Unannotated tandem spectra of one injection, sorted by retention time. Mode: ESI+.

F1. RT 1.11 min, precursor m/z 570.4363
<mz_values>100.1125 104.1067 125.0020 184.0729 185.0773 186.0793 268.0818 471.3362 509.2127 552.2819 552.3420 553.1619 553.2441 568.5355 568.5718 570.4334</mz_values>
<intensity_values>65 19 30 1000 379 226 285 29 42 16 156 840 28 28 49 848</intensity_values>

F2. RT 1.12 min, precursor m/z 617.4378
<mz_values>59.0618 207.0903 272.2509 395.1615 476.3095 571.2792 599.3164 608.9518 617.4421</mz_values>
<intensity_values>34 41 54 24 27 20 60 20 1000</intensity_values>

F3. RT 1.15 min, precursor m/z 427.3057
<mz_values>57.0799 59.0648 88.1101 88.1193 89.1145 101.1119 121.0601 121.0686 133.0877 165.0955 209.1184 227.1268 253.1469 277.2147 315.1803 367.2429 392.2198 427.3109</mz_values>
<intensity_values>49 57 15 30 23 25 45 45 106 42 24 62 26 133 430 47 32 1000</intensity_values>

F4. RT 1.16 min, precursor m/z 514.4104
<mz_values>88.1126 100.1096 132.1378 479.2576 514.4079</mz_values>
<intensity_values>234 7 10 20 1000</intensity_values>

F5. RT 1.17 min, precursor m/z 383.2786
<mz_values>59.0638 88.1099 89.0630 100.1162 121.0668 130.9338 165.0868 209.1113 222.9142 223.1519 227.1966 249.8393 271.1552 277.2101 295.1392 322.9883 323.0081 365.3166</mz_values>
<intensity_values>42 51 62 55 108 62 98 63 81 130 82 34 1000 73 75 59 137 83</intensity_values>

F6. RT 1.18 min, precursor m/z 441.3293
<mz_values>59.0640 102.1216 154.9373 423.2736 424.3400 441.3304</mz_values>
<intensity_values>269 17 32 53 53 1000</intensity_values>

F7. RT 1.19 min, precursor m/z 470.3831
<mz_values>85.0307 88.1132 100.1171 129.0705 131.0937 133.0992 153.0710 173.1396 195.1200 197.1381 199.1507 411.2425 435.2894 468.8584 470.3836</mz_values>
<intensity_values>47 299 33 14 22 21 14 16 11 12 31 47 17 18 1000</intensity_values>

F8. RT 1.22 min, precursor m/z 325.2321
<mz_values>55.0566 85.0688 88.1105 88.1244 107.0803 109.1098 176.1070 208.1750 224.1188 293.2083 307.2597 308.1647 308.2291 325.2296</mz_values>
<intensity_values>35 11 72 45 37 37 311 154 36 20 21 104 42 1000</intensity_values>

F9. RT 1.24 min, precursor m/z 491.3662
<mz_values>166.0656 362.2088 362.2325 418.2414 474.3438 491.3666</mz_values>
<intensity_values>80 133 30 95 319 1000</intensity_values>

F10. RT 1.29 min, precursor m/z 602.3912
<mz_values>104.1095 184.0736 361.2641 479.1822 480.1787 481.1978 486.2796 503.1872 526.3325 540.2258 540.2510 542.2438 542.3229 543.2668 544.3375 585.1226 585.2695 602.3951</mz_values>
<intensity_values>27 203 34 223 45 70 48 59 40 34 81 39 25 39 1000 20 36 376</intensity_values>

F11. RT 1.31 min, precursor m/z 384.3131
<mz_values>59.0655 88.1135 100.1120 102.1290 109.0980 161.0966 163.1107 183.1249 219.1742 227.1306 255.1251 272.1617 288.9363 349.2823 349.3086 366.3196 367.2703 367.3030</mz_values>
<intensity_values>284 939 394 256 336 245 852 272 1000 279 854 398 287 316 376 369 401 293</intensity_values>

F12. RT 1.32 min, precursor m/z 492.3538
<mz_values>88.1133 102.1307 251.0460 291.1864 303.1850 307.1058 337.2621 355.2285 363.1748 375.2526 405.2411 405.2614 411.0919 419.2309 432.2667 475.2953 490.7838 492.3512</mz_values>
<intensity_values>192 20 57 11 46 65 16 12 224 66 47 17 9 152 13 212 19 1000</intensity_values>

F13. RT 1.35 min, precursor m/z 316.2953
<mz_values>59.0633 69.0758 88.1137 97.0988 109.1034 111.1188 155.0877 188.0474 245.2273 255.2371 256.9536 263.2316 281.2513 286.2132 298.1330 299.2031 299.2267 299.2576</mz_values>
<intensity_values>1000 127 275 108 160 139 191 120 274 280 105 569 532 111 113 303 219 852</intensity_values>

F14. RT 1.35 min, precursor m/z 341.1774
<mz_values>59.0633 91.0564 103.1355 145.0325 159.0455 165.0752 205.0569 215.0315 228.0868 229.0471 247.0531 281.1131 305.2755 323.2962 341.1778</mz_values>
<intensity_values>9 17 16 14 15 40 22 34 6 35 18 13 14 35 1000</intensity_values>

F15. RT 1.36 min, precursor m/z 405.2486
<mz_values>57.0723 57.0880 207.1429 219.1217 226.9372 237.1341 291.1900 291.2005 303.1834 345.1759 375.2530 405.2542</mz_values>
<intensity_values>24 12 6 6 6 25 52 104 347 106 384 1000</intensity_values>

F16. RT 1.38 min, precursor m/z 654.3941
<mz_values>124.9965 184.0729 478.3367 496.3412 496.3564 592.2288 592.2476 594.2415 594.2710 594.3052 594.3406 596.3698 610.3743 618.3774 636.2888 636.3723 636.3979 654.3968</mz_values>
<intensity_values>8 398 12 39 83 26 9 17 52 9 34 43 9 628 36 49 58 1000</intensity_values>

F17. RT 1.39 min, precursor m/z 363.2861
<mz_values>59.0655 84.0831 102.1294 119.0861 149.0275 178.0589 198.9774 241.0289 242.9468 242.9806 267.1416 268.1437 289.2568 303.0620 321.1591 321.1907 346.1904 363.2870</mz_values>
<intensity_values>28 8 13 18 10 11 24 52 13 59 28 35 14 15 23 15 83 1000</intensity_values>

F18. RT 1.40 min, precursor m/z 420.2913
<mz_values>59.0632 88.1132 88.1195 129.0220 146.0889 172.1192 185.0810 313.0063 325.0334 325.0492 329.1653 337.2167 347.1442 361.2136 361.2350 403.2938 420.2947</mz_values>
<intensity_values>114 276 35 85 90 73 177 198 134 352 253 34 139 71 141 75 1000</intensity_values>

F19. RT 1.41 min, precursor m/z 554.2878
<mz_values>79.0551 91.0526 93.0714 104.1130 169.0986 184.0724 354.2888 413.2673 496.3415 554.2869</mz_values>
<intensity_values>15 14 17 12 11 119 26 1000 318 897</intensity_values>

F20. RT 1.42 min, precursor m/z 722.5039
<mz_values>133.0823 184.0735 291.2357 581.3433 663.3367 704.3453 704.3791 704.4053 704.4540 705.4598 705.4964</mz_values>
<intensity_values>110 904 81 229 183 63 63 189 189 1000 315</intensity_values>

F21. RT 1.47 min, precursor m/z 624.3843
<mz_values>184.0728 280.2697 439.3296 483.3079 483.3296 483.3582 483.3773 496.3412 496.3512 503.1819 534.2860 564.2391 566.3898 606.2679 606.3334 606.3652 622.3901 624.3832</mz_values>
<intensity_values>181 10 10 13 41 13 8 12 10 25 24 15 21 8 15 17 27 1000</intensity_values>

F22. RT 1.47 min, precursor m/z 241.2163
<mz_values>69.0704 71.0926 71.9586 83.0908 86.0479 95.0821 96.9957 98.9753 127.0894 140.0002 158.9917 159.0329 180.9790 181.0290 199.0748 200.0548 223.1711 241.2164</mz_values>
<intensity_values>25 34 26 107 28 30 40 1000 23 538 109 173 491 27 43 29 61 189</intensity_values>

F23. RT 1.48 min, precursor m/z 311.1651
<mz_values>88.1124 105.0750 115.0526 118.0743 135.0444 146.0752 161.0944 253.2663 255.1019 293.2090 293.2555 294.2001 311.1696</mz_values>
<intensity_values>24 26 27 55 664 61 634 80 80 65 151 172 1000</intensity_values>

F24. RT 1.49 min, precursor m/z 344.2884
<mz_values>59.0631 88.1115 98.9846 152.0683 153.0709 168.0522 174.9909 215.0275 217.1971 228.0980 233.0369 250.9983 251.0457 309.2810 327.0095 327.0798 327.1970 327.2837</mz_values>
<intensity_values>66 26 135 24 29 27 125 65 26 26 49 137 45 50 272 1000 33 41</intensity_values>

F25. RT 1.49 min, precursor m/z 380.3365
<mz_values>57.0729 71.0866 85.1033 88.1119 89.0618 99.1215 102.1259 119.0856 133.0888 195.1195 214.9553 259.9411 297.1695 320.2103 338.9608 362.1830 363.3150 380.3366</mz_values>
<intensity_values>38 38 48 27 77 21 46 18 76 151 52 27 29 52 46 16 1000 484</intensity_values>

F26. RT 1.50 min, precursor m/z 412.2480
<mz_values>55.0587 88.1117 100.1139 102.1321 133.0993 352.0663 352.2226 359.3031 377.2921 395.3220 412.2466</mz_values>
<intensity_values>33 147 506 113 77 84 210 170 43 67 1000</intensity_values>

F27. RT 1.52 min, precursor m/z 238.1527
<mz_values>84.0838 95.0249 98.9774 154.0555 154.0931 196.1038 238.1546</mz_values>
<intensity_values>76 112 62 104 26 146 1000</intensity_values>

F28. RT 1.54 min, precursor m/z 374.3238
<mz_values>88.1140 97.1047 98.9860 100.1103 123.1162 123.1203 139.1090 155.1022 223.2101 256.1156 272.9377 329.0060 333.1626 339.2906 346.3297 357.2667</mz_values>
<intensity_values>1000 216 618 293 243 313 86 273 328 468 242 265 801 741 272 138</intensity_values>

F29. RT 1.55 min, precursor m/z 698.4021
<mz_values>184.0712 184.0806 368.1960 369.2007 482.7394 515.3290 518.3134 533.8191 534.2924 539.3674 639.3054 639.3294 655.3374 662.3766 680.3638 680.4059 680.4335 698.4051</mz_values>
<intensity_values>32 16 31 38 32 61 72 16 121 34 38 99 31 22 23 38 32 1000</intensity_values>

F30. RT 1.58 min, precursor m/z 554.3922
<mz_values>104.1073 184.0741 313.2767 478.3297 496.3409 554.3954</mz_values>
<intensity_values>28 145 15 62 1000 135</intensity_values>

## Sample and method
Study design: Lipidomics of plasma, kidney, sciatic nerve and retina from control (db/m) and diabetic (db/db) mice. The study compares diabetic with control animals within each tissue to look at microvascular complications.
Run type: pooled QC
Project: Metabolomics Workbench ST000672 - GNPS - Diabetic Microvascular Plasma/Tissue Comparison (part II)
